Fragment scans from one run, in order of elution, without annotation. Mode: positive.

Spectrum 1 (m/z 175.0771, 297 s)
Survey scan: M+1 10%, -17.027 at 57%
       M/Z norm. int.
---------------------
   56.0503          5
   70.0667         28
   84.0457        100

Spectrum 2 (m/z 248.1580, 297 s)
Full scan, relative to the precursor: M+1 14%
       M/Z norm. int.
---------------------
   60.0621          8
   70.0667         25
   72.0856          8
   83.9375          8
   84.0470         33
   85.0329        100
   87.0456         17
   94.9330         17
  116.0773         17
  130.0516         17

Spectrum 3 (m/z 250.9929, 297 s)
       M/Z norm. int.
---------------------
   59.0502         21
   64.0583         11
   65.9996         11
   70.9009         11
   85.0329         11
   94.9248         11
  148.1007         11
  176.8827         42
  196.9758         53
  223.9835        100

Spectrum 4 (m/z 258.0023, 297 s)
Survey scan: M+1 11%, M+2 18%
       M/Z norm. int.
---------------------
   43.0489         10
   56.0524         10
   57.0713         10
   70.0702         20
   72.0832         10
   74.0037         10
   86.0663         10
   89.0116         10
   98.9776        100
  101.8887         10

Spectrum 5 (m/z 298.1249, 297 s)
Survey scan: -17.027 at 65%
       M/Z norm. int.
---------------------
   40.9623          6
   50.9290          6
   98.9776         25
  131.9722         12
  136.0622         12
  156.0322         12
  166.0757        100
  193.1190         12
  239.1223         12
  256.9772         31

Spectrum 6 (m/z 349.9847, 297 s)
       M/Z norm. int.
---------------------
   65.9950         50
   96.0109         50
  114.0587         50
  152.8309         50
  176.8752         50
  191.9860        100
  194.8749         50
  197.9711         50
  208.0201         50
  269.7436        100

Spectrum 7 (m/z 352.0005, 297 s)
       M/Z norm. int.
---------------------
   66.0053        100
   72.9905        100
   76.9571        100
  122.8320        100
  144.1408        100
  177.8353        100
  189.9410        100
  193.8854        100
  194.0028        100
  228.1122        100

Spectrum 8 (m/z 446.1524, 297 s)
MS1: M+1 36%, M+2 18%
       M/Z norm. int.
---------------------
   46.0215         16
   92.0549         16
  116.0727         33
  142.8815         16
  147.1189         16
  174.1124         16
  176.8808         16
  187.0814         16
  432.6896         33
  446.1524        100

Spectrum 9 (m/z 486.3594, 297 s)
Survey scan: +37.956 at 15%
       M/Z norm. int.
---------------------
   63.0544          9
  116.0742         17
  160.9149         17
  167.9391          9
  176.8771         17
  191.7758          9
  205.9274          9
  271.1742          9
  469.3390         17
  486.3640        100

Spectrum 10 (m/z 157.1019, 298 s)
       M/Z norm. int.
---------------------
   42.0351         13
   54.9875         10
   70.0667        100
   82.0567          7
   94.0518          7
   98.9776         10
  111.0588         10
  116.0788         10

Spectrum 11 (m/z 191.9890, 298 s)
       M/Z norm. int.
---------------------
   41.0388         33
   48.9881         33
   80.0564         33
   83.0655         33
   84.0444         67
   93.0460         67
   94.0464         33
  110.0732        100
  111.0100         33
  136.0819         33

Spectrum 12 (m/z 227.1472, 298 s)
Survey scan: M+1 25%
       M/Z norm. int.
---------------------
   84.0831        100
  103.0068          6
  109.0670          6

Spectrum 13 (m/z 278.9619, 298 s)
       M/Z norm. int.
---------------------
   57.0724         12
  149.0274        100
  201.0520         16

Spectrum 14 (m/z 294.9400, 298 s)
       M/Z norm. int.
---------------------
   53.9472         25
   64.0122         25
   79.0561         50
   98.9776         50
  101.0662         25
  117.0636         25
  136.9456         25
  149.0360         75
  201.0460         75
  279.1046        100

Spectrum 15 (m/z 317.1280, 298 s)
       M/Z norm. int.
---------------------
   44.0113         25
   98.9762         25
  131.0922         25
  147.0831         75
  156.0427         25
  156.8619         50
  170.8033         25
  174.0327         25
  176.8808        100
  178.8808         75

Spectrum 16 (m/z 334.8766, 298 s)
       M/Z norm. int.
---------------------
   75.9863          6
   94.9343         52
  159.0946         13
  160.1190         13
  160.9060          6
  176.8808        100
  178.8808         26
  184.1672          6
  231.8483         13
  236.8978         19

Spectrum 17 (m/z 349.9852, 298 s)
       M/Z norm. int.
---------------------
   46.0234         50
   72.0760         50
  100.9744         50
  101.9398         50
  122.9722         50
  136.8486         50
  176.8883        100
  176.9930        100
  192.0016         50
  225.2030         50

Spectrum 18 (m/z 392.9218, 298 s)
       M/Z norm. int.
---------------------
   56.0682         50
   71.9592         50
  108.9202         50
  118.0754         50
  136.9473        100
  148.1845         50
  155.0279         50
  175.0427         50
  176.8771        100
  178.8845         50

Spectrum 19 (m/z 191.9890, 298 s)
       M/Z norm. int.
---------------------
   57.9698         86
   58.8948         86
   61.0507         86
   62.9986         86
   65.0315         86
  108.0858        100
  119.0486        100
  139.9785        100
  149.0806        100
  181.9179        100

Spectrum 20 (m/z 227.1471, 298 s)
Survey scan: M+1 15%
       M/Z norm. int.
---------------------
   84.0818        100

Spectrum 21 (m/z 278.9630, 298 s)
       M/Z norm. int.
---------------------
   57.0692         10
  149.0257        100
  178.8808          7
  201.0540         16

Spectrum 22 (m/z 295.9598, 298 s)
       M/Z norm. int.
---------------------
   59.0513         25
   87.0574         25
   95.1330         25
   98.0389         25
  118.0769         25
  129.0087         25
  149.0291        100
  178.8770         50
  184.9118         50
  279.1163         50

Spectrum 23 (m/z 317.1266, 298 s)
       M/Z norm. int.
---------------------
   98.9790         20
  119.0946         20
  131.9141         20
  136.9440         60
  147.0763         60
  160.9399         20
  176.8808         80
  177.1426         20
  178.8808        100
  216.0499         20

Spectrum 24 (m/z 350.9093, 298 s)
       M/Z norm. int.
---------------------
   76.8783         25
   94.9302        100
  135.0690         25
  136.9440         50
  147.0900         25
  175.9587         25
  176.8827         50
  180.9071         50
  192.8828         25
  214.0775         50

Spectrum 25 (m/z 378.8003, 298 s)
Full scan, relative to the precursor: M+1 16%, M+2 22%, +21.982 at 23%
       M/Z norm. int.
---------------------
   40.9569          9
   53.9616          9
   56.0272          9
   81.8671          9
   91.1001          9
   94.9302          9
  136.9473         17
  176.8790         59
  178.8770        100
  180.8825          9

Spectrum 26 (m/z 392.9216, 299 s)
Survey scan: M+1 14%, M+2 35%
       M/Z norm. int.
---------------------
   52.9945         20
   63.9459         20
   79.0760         20
  118.0082         20
  120.9901         20
  132.0481         20
  136.9456        100
  176.8846         40
  178.8789         60
  297.7112         40

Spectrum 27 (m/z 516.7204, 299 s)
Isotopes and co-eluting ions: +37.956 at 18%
       M/Z norm. int.
---------------------
   81.8710         20
   91.1001         20
  109.0890         20
  114.8526         20
  118.0571         20
  176.8846        100
  178.8845         40
  312.2345         40
  318.8977         40
  416.7520         40

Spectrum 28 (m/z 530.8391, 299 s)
       M/Z norm. int.
---------------------
   63.0767          7
   65.0440          7
   68.9373          7
   79.9809          7
   90.0141          7
   91.9727          7
  176.8808        100
  236.9497         13
  332.8195         13
  334.8789         38

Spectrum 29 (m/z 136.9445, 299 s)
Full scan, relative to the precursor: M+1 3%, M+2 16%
       M/Z norm. int.
---------------------
   41.0154         86
   43.9983         86
   49.0038         86
   50.0134        100
   51.0614         86
   68.0324        100
   71.9877        100
   94.0681        100
  101.0548        100
  120.0427        100

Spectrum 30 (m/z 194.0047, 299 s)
       M/Z norm. int.
---------------------
   40.9623        100
   44.8996         33
   86.0454         33
  121.0333         33
  124.9200         29
  135.0526         67
  147.9792         33
  154.0076         33
  158.8801         33
  170.2049         33

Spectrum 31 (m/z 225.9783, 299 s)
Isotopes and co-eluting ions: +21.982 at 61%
       M/Z norm. int.
---------------------
   44.9316         33
   70.0655         67
   84.0108         33
   96.0742         33
  102.9754        100
  125.0347         33
  143.8810         33
  178.8957         33
  183.0797         67
  218.9015         33

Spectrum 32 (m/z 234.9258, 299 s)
       M/Z norm. int.
---------------------
   40.0215         25
   43.0175         25
   56.9662         25
   83.0539         25
   87.0744         25
   92.0670         25
  136.9422         75
  163.0379         25
  176.8882         25
  178.8750        100

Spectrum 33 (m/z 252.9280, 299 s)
       M/Z norm. int.
---------------------
   41.0208         33
   56.0482         33
   70.0666         33
   94.9302        100
  112.8849         33
  122.0124         33
  136.9061         33
  178.8806        100
  187.1774         33
  212.8556         33

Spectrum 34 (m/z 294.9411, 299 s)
       M/Z norm. int.
---------------------
   40.9614         67
  101.0774         33
  103.0410         33
  114.0601         33
  129.8400         67
  134.9105         33
  136.9472         67
  146.0978         33
  176.8826        100
  178.8788         67

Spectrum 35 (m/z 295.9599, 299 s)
       M/Z norm. int.
---------------------
   77.9019         33
  134.1395         67
  147.8134         33
  149.0273        100
  157.8101         33
  171.9309         67
  178.8788         67
  195.9985         33
  199.0819         33
  218.0871         33

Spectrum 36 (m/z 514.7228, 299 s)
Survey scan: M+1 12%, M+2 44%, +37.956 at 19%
       M/Z norm. int.
---------------------
  110.9107          7
  136.9389          7
  149.0222          7
  160.8952          7
  176.8826        100
  178.8806         21
  318.8171         14
  408.8793         14
  416.7603         14
  452.7186         29

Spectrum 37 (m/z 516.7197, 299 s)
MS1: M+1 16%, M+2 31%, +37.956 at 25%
       M/Z norm. int.
---------------------
   72.9100          7
  105.1098          7
  176.8826        100
  178.8769         34
  249.8650          7
  276.8853         21
  292.8593          7
  298.8153          7
  334.8760         14
  454.7153         14

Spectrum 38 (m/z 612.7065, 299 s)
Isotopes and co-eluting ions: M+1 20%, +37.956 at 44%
       M/Z norm. int.
---------------------
  176.8788         55
  178.8750         17
  221.0943         17
  314.8023         17
  318.9074         17
  370.7628         26
  372.7762         34
  388.7355         17
  416.8922         26
  452.7186        100

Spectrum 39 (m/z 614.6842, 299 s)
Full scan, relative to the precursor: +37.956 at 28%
       M/Z norm. int.
---------------------
   66.9023         17
  176.8807        100
  318.8999         51
  372.7735         34
  374.7569         34
  396.8126         34
  428.7983         34
  452.7275         86
  454.7123         92
  508.7004         69

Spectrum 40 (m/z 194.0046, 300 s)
       M/Z norm. int.
---------------------
   40.9623        100
   49.9260         25
   69.0726         25
   70.0478         21
   71.0547         21
   73.8925         21
   88.8644         25
   89.8741         25
  100.0290         25
  116.9175         25

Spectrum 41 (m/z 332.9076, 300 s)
       M/Z norm. int.
---------------------
  136.9439        100
  176.8826         12
  178.8788          4

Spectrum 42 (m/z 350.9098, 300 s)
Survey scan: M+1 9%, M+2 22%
       M/Z norm. int.
---------------------
   94.9302         41
   98.8601         14
  111.9045         14
  136.9439        100
  137.9935         14
  176.0070         14
  176.8788         27
  178.8731         14
  230.9609         14
  252.9400         14

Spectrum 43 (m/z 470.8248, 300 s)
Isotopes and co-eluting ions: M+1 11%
       M/Z norm. int.
---------------------
  176.8826        100
  178.8750         12
  316.8003          8

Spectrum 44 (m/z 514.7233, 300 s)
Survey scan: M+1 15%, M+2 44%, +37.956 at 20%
       M/Z norm. int.
---------------------
   50.9169          4
  176.8826        100
  178.8806         27
  220.9126          9
  314.8048         21
  316.7878          9
  318.8949         13
  372.7626         17
  416.7373          9
  452.7275          9

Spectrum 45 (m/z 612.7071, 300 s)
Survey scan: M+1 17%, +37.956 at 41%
       M/Z norm. int.
---------------------
  176.8826         74
  314.7998         18
  316.7978         18
  318.9074         27
  370.7737         27
  372.7680         27
  414.7801         18
  426.7985         27
  452.7126        100
  470.7280         27

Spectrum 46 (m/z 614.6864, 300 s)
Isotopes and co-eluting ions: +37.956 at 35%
       M/Z norm. int.
---------------------
  176.8807        100
  178.8844         38
  314.8098         25
  320.9008         25
  358.8292         25
  372.7708         25
  446.7074         25
  452.7245         67
  454.7153         71
  508.6973         51

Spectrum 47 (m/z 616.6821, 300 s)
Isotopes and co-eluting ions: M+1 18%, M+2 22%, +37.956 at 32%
       M/Z norm. int.
---------------------
   94.9288         29
  130.9940         14
  176.8826        100
  178.8750         43
  354.7915         29
  372.8494         29
  396.8126         57
  454.7242         57
  456.7194         29
  510.6898         57

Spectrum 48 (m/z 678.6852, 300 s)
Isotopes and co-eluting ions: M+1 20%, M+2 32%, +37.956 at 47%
       M/Z norm. int.
---------------------
  176.8770         20
  178.8731         10
  215.1314         10
  452.7096         10
  454.7003         26
  456.7133         26
  510.6834        100
  512.6926         10
  554.6931         15
  665.7539         10

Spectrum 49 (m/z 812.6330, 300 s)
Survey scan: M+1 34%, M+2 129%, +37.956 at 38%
       M/Z norm. int.
---------------------
  176.8826         22
  408.7316         15
  510.6930         37
  554.6865         30
  590.6336        100
  592.6334         30
  608.6524         54
  646.6167         22
  688.6141         58
  706.6427         37

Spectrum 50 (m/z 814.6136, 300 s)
       M/Z norm. int.
---------------------
  176.8826         30
  254.9355         20
  550.7448         30
  590.6165         30
  592.6368         55
  608.6558         30
  610.6859         30
  646.5917        100
  648.6052         39
  690.6180         49

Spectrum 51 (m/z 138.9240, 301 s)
       M/Z norm. int.
---------------------
   40.9623        100
   56.9672          7
   94.9301         52

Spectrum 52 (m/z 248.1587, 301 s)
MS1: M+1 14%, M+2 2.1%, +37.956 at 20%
       M/Z norm. int.
---------------------
   60.0838          7
   85.0302        100
   94.9315          8
  103.0424         22
  144.1120          5

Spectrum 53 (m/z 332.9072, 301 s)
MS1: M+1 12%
       M/Z norm. int.
---------------------
  136.9438        100
  176.8750          5
  178.8787          5

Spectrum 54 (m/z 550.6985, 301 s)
       M/Z norm. int.
---------------------
   42.9042          5
   58.9562          5
   94.9315         74
   99.8688          5
  136.9405         14
  138.9443          5
  159.1884          5
  176.8788        100
  314.7972         19
  452.7214         58

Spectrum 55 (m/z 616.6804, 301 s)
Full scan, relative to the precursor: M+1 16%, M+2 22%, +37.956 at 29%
       M/Z norm. int.
---------------------
   40.0108         23
   93.9114         12
  148.1963         23
  176.8825        100
  178.8843         47
  314.8471         35
  392.8387         23
  396.8012         66
  454.7091         47
  510.6769         35

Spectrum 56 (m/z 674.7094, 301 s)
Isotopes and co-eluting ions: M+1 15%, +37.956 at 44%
       M/Z norm. int.
---------------------
  176.8825         39
  178.8787          9
  316.8077         13
  370.7681         21
  372.7652         24
  452.7214        100
  454.7181         21
  470.7522         21
  508.6781         25
  550.7083         33

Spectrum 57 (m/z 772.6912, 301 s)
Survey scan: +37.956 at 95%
       M/Z norm. int.
---------------------
  176.8844         41
  370.7546         14
  452.7184         32
  470.7675         23
  508.6907         36
  550.6951        100
  552.6921         45
  568.7286         40
  606.6775         27
  648.6730         23

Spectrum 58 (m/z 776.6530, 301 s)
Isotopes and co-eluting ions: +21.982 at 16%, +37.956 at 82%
       M/Z norm. int.
---------------------
  176.8844         30
  178.8824          9
  454.7211         13
  510.6833         45
  550.6951         17
  554.6929         22
  590.6265        100
  591.6482         13
  592.6331         24
  608.6765         57

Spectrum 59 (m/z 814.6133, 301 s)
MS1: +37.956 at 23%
       M/Z norm. int.
---------------------
  176.8788         63
  512.6829         18
  534.7088         18
  550.7676         27
  590.6368         44
  592.6331         85
  610.6683         35
  646.6022        100
  648.6050         35
  690.6104         61

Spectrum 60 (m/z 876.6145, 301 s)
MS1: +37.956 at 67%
       M/Z norm. int.
---------------------
  127.0305         12
  176.8862         31
  592.6297         25
  646.6022        100
  648.5978         79
  660.6036         18
  690.6104         91
  692.5988         31
  708.6426         18
  710.6455         18

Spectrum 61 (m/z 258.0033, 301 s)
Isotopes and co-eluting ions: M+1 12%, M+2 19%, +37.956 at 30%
       M/Z norm. int.
---------------------
   58.0639         20
   98.9775        100
  222.7881         40
  224.8127         40
  225.0150         40
  225.2554         40
  226.7724         40
  227.0137         40
  227.1705         40
  229.0979         40

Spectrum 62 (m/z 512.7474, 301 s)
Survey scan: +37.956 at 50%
       M/Z norm. int.
---------------------
  136.9422         17
  176.8806        100
  178.8787         27
  218.9534          8
  234.9332          8
  313.8354          8
  314.7947         27
  316.7977         27
  370.7654         25
  414.7542         13

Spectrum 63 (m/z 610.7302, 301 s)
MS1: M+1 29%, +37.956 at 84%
       M/Z norm. int.
---------------------
  176.8788        100
  178.8862         31
  281.0587         21
  314.7997         74
  316.7977         62
  340.0237         21
  356.0870         21
  370.7681         89
  414.7828         58
  456.7222         31

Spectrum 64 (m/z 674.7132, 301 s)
       M/Z norm. int.
---------------------
  176.8806         37
  178.8787         16
  370.7654         16
  372.7679         40
  412.7931         13
  452.7244        100
  454.7091         27
  470.7461         49
  508.6844         33
  550.6951         36

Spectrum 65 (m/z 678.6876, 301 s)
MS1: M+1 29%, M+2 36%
       M/Z norm. int.
---------------------
  129.0373         13
  176.8788         33
  372.7679         20
  374.7622         13
  452.7214         33
  454.7151         34
  456.7192         33
  510.6769        100
  512.6669         20
  554.6929         20

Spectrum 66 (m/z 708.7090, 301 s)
       M/Z norm. int.
---------------------
   94.9301         16
  176.8806        100
  178.8806         24
  316.8002         24
  367.8217         16
  370.7681         61
  412.7731         39
  414.7799         31
  468.7541         62
  512.7497         24

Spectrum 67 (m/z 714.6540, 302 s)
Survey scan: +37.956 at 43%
       M/Z norm. int.
---------------------
  176.8825         83
  178.8843         31
  396.8181         41
  398.8054         21
  412.7703         21
  452.7842         31
  510.6769         55
  528.7557         31
  554.7094         31
  590.6299        100

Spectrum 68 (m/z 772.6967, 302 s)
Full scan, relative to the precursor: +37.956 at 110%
       M/Z norm. int.
---------------------
  176.8806         52
  414.7914         16
  452.7094         31
  468.7510         16
  470.7492         54
  508.6844         36
  550.6984        100
  552.7021         52
  568.7252         44
  606.6636         43

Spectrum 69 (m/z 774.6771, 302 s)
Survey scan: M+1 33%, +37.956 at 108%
       M/Z norm. int.
---------------------
  176.8806         44
  454.7181         30
  508.6907         42
  510.6833         20
  550.6951         25
  552.6921        100
  570.7346         35
  590.6334         45
  606.6602         62
  608.6660         34

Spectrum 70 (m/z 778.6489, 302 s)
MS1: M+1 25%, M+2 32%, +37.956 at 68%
       M/Z norm. int.
---------------------
  176.8825         55
  178.8843         14
  436.8708         14
  508.6844         14
  510.6737         20
  512.6797         20
  556.6938         20
  592.6400        100
  594.6534         20
  610.6578         34

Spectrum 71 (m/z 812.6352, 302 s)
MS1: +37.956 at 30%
       M/Z norm. int.
---------------------
  176.8862         33
  510.6896         33
  552.6888         26
  554.6962         33
  590.6470         84
  608.6625        100
  646.6093         26
  652.6916         26
  688.6138         59
  706.6387         33

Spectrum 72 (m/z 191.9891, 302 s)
       M/Z norm. int.
---------------------
   55.9187         86
   58.0285         86
   59.0435        100
   60.0543         86
   61.0055         86
   61.9764         86
   67.9928         86
  100.8711        100
  108.0578        100
  108.9595        100

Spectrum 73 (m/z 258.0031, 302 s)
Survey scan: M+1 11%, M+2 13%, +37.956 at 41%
       M/Z norm. int.
---------------------
   45.9318         25
   98.9788        100
  105.0131         25
  115.9680         25
  149.1969         21
  149.8224         21
  155.0310         25
  204.0415         25
  211.9028         25
  212.9372         25

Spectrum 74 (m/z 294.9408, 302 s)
       M/Z norm. int.
---------------------
   40.9676         13
   94.9300         39
   96.9286        100
   98.9298         13
  121.0547         13
  121.9640         26
  136.9485         39
  175.0515         13
  176.8841         13
  178.8859         26

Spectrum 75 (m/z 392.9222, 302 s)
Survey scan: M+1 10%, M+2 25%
       M/Z norm. int.
---------------------
   67.0033          6
   94.9327         94
   96.9300         11
   98.9270          6
  116.8854          6
  136.9420        100
  138.9441         17
  153.8329          6
  176.8803         76
  178.8878         17

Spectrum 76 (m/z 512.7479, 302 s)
       M/Z norm. int.
---------------------
  136.9452         31
  176.8785        100
  178.8784         28
  218.9530         10
  234.9242         13
  314.8017         48
  316.7997         17
  370.7702         19
  414.7535         13

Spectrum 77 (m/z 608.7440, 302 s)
       M/Z norm. int.
---------------------
   94.9327          9
  136.9485         18
  176.8766         60
  178.8822         13
  234.9221         33
  314.7967        100
  388.7347          9
  412.7839         58
  412.9381          9
  454.7263         13

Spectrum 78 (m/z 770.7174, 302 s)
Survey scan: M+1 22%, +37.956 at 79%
       M/Z norm. int.
---------------------
  176.8803         41
  412.7782         33
  414.7736         49
  452.7057         22
  468.7503         69
  470.7454         30
  512.7648         63
  550.6876        100
  566.7285         94
  568.7344         47

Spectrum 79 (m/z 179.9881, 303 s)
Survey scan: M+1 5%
       M/Z norm. int.
---------------------
   40.9604        100
   41.9940         43
   57.9301         50
   65.9366         50
   81.0994         50
   91.0046         50
   99.8644        100
  136.9584         50
  148.1602         50
  151.9942         50

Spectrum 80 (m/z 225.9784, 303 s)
       M/Z norm. int.
---------------------
   50.0451         33
   67.0574         33
   73.9286         29
   76.0522         29
   77.0396         29
   79.0483         29
   80.0121         29
  120.0594        100
  132.0623         33
  183.0375         33

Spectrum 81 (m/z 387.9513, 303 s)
       M/Z norm. int.
---------------------
  111.0496          4
  129.0594          4
  191.9855        100

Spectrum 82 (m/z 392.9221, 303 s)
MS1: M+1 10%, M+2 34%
       M/Z norm. int.
---------------------
   94.9327          7
   96.9258          7
  136.9436        100
  176.8803         10
  178.8803          7
  191.9894         10
  194.0043          7
  196.0060          7
  236.9253          7
  294.9403          7

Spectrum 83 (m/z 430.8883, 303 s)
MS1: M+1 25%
       M/Z norm. int.
---------------------
  136.9452        100
  234.9264          8

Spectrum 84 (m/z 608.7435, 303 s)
       M/Z norm. int.
---------------------
   94.9313         11
  136.9436         41
  176.8841        100
  178.8746          8
  192.9155          8
  234.9264         20
  236.9231         15
  314.7992         72
  412.7753         41
  454.7144         19

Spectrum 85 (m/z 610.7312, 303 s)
       M/Z norm. int.
---------------------
  136.9420         16
  176.8766        100
  178.8916         24
  234.9328         32
  314.7992         67
  316.7997         68
  316.9297         24
  370.7594         88
  412.7839         47
  414.7821         47

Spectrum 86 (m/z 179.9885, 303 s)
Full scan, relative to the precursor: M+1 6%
       M/Z norm. int.
---------------------
   40.0437         86
   40.9667        100
   43.9609         86
   45.0079         86
   49.9021        100
   56.9693        100
   79.9229        100
  129.9711        100
  137.1081        100
  141.0760        100

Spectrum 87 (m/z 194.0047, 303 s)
       M/Z norm. int.
---------------------
   40.9613        100
   42.9253         10
   43.0396         11
   63.0777         10
   66.0257         10
   68.0438         10
   69.0550         10
  116.0876         11
  118.1606         11
  149.0408         22

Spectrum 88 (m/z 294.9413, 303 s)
       M/Z norm. int.
---------------------
   40.0117         17
   40.9622         17
   58.9852         17
   94.9327        100
   96.9286         67
   98.9271         34
  101.0377         17
  121.1521         17
  136.9469         50
  178.8766         50

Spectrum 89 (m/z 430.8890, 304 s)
       M/Z norm. int.
---------------------
  136.9453        100
  234.9243          8

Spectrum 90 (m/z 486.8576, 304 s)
       M/Z norm. int.
---------------------
   94.9314         62
  136.9436        100
  176.8804         10
  178.8803          7
  191.9875         14
  192.9136         47
  234.9243         14
  290.8924         10

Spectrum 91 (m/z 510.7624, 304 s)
       M/Z norm. int.
---------------------
  136.9436          8
  176.8804        100
  178.8822          8
  273.6997          8
  314.8043         50
  354.1294          8

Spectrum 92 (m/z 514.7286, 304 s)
       M/Z norm. int.
---------------------
  136.9436         21
  176.8804        100
  178.8747         20
  218.9468         10
  314.8018         17
  316.7997         23
  318.9044         13
  372.7620         10
  416.7567         10
  452.7178         10

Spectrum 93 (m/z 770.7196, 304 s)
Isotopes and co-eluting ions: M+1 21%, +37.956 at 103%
       M/Z norm. int.
---------------------
  176.8804         55
  414.7737         35
  452.7238         31
  468.7412         86
  470.7546         28
  510.7493         28
  512.7681         55
  550.7009        100
  566.7287         98
  568.7211         60

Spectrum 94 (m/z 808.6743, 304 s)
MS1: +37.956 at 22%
       M/Z norm. int.
---------------------
  176.8860         22
  178.8784         20
  452.7238         13
  468.7504         13
  470.7455         21
  550.6976        100
  566.7287         17
  568.7278         58
  606.6697         24
  648.6828         61

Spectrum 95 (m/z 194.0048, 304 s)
       M/Z norm. int.
---------------------
   40.0588         29
   40.9622        100
   50.0362         33
   73.8875         29
   75.0518         29
   76.9483         33
  114.0434         33
  157.1873         33
  159.1952         33
  175.1631         33

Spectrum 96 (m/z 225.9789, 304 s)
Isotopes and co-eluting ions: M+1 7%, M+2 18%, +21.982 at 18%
       M/Z norm. int.
---------------------
   79.0583         50
   96.9936         50
  114.0734         50
  120.0610        100
  145.1106         43
  146.9430         43
  149.8603         43
  182.0805         50
  206.1347         50
  211.9274         50

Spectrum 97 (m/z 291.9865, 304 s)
       M/Z norm. int.
---------------------
   40.9631         18
   85.0379          9
   90.1072          9
   94.9300        100
  104.9037          9
  108.9522          9
  176.8841         76
  191.9894         26
  194.0082         35
  222.9409         18

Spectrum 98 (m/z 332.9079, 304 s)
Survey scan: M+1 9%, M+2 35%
       M/Z norm. int.
---------------------
  136.9453        100

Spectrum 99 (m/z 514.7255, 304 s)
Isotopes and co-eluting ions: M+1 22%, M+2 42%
       M/Z norm. int.
---------------------
   94.9314          7
  136.9453        100
  176.8804         55
  178.8822         17
  192.9214          7
  314.8092          9
  316.8022          7
  318.9019          7
  372.7647          7
  452.7238         11

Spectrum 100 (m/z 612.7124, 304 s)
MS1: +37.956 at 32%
       M/Z norm. int.
---------------------
  176.8804        100
  178.8784         13
  234.9264         13
  316.8022         22
  318.8918         18
  356.8693         13
  370.7703         18
  372.7755         44
  426.7919         18
  452.7208         66

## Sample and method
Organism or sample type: Homo sapiens
Mass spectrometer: ABI Sciex 6600 TripleTOF
Preparation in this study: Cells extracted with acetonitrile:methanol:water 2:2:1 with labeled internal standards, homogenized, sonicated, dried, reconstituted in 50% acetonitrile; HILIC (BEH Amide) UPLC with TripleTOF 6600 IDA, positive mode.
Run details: strain: MCF-7; genotype: wild type; material: breast cancer cells; treatment: Wild-type; sample source: MCF-7 cell
Project: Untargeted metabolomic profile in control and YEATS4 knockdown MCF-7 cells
